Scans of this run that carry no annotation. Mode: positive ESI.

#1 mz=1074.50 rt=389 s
Top [over 50%]: 1060.2412,1067.8734,1068.0688,1068.4777
High [20 to 50%]: 1037.2593,1051.0771,1052.4996,1057.8182,1068.6672,1070.8058

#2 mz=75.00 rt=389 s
Top [over 50%]: 59.0501
High [20 to 50%]: 69.0455
Mid [5 to 20%]: 53.0032,53.0373,58.8905,60.0478,61.0381,70.0655
Low [up to 5%]: 71.0517,72.0845

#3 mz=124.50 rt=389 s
Top [over 50%]: 58.0649,118.0865
High [20 to 50%]: 59.0490,73.0657
Mid [5 to 20%]: 59.0732,65.0390,70.0655,77.0376,107.0767,121.0289

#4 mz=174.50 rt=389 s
Top [over 50%]: 118.0657,146.0604
High [20 to 50%]: 91.0540,115.0550,120.0827,142.0655,143.0723,144.0811,149.0231,162.1138

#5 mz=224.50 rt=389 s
Top [over 50%]: 120.0814,146.0608,188.0718,207.1141
High [20 to 50%]: 118.0649
Mid [5 to 20%]: 103.0549,144.0818,161.1087,189.0741,208.1166

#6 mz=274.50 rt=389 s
Top [over 50%]: 149.0231
Mid [5 to 20%]: 120.0809,150.0262,163.0947,166.0856,205.0837,207.1204,239.1474,253.1275,261.1314

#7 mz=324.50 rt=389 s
Top [over 50%]: 305.1184,307.1143,321.0961
High [20 to 50%]: 87.0431,89.0587,175.0309,217.1083,303.0974,317.1436,319.0990

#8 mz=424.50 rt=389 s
Top [over 50%]: 188.0727,205.0973,331.1657,385.2103,407.1876,410.2274,416.2233,421.1694
High [20 to 50%]: 133.0884,295.1023

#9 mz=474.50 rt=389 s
Top [over 50%]: 445.1173,451.2115,467.1879
High [20 to 50%]: 221.0840,341.0139,429.0856,446.1150,452.2075,453.1786,465.1956

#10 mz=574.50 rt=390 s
Top [over 50%]: 559.2468,561.2644
High [20 to 50%]: 557.2203,560.2603,562.2697,571.2291,572.2780
Mid [5 to 20%]: 555.2284,563.2740,565.2582

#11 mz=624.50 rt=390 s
Top [over 50%]: 355.0716,610.1868,611.1840,611.2926
High [20 to 50%]: 221.0839,356.0720,602.3116,610.3204,612.1935,614.3537

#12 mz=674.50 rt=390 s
Top [over 50%]: 653.3693,654.3507,655.3503,659.4489,670.3407
High [20 to 50%]: 429.0845,657.2791,660.3040,668.3467,669.3328

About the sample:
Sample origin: Homo sapiens
Mass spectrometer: TripleTOF 5600+
Method: SWATH positive mode
Clinical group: NASH with hepatocellular carcinoma
Material: serum
Data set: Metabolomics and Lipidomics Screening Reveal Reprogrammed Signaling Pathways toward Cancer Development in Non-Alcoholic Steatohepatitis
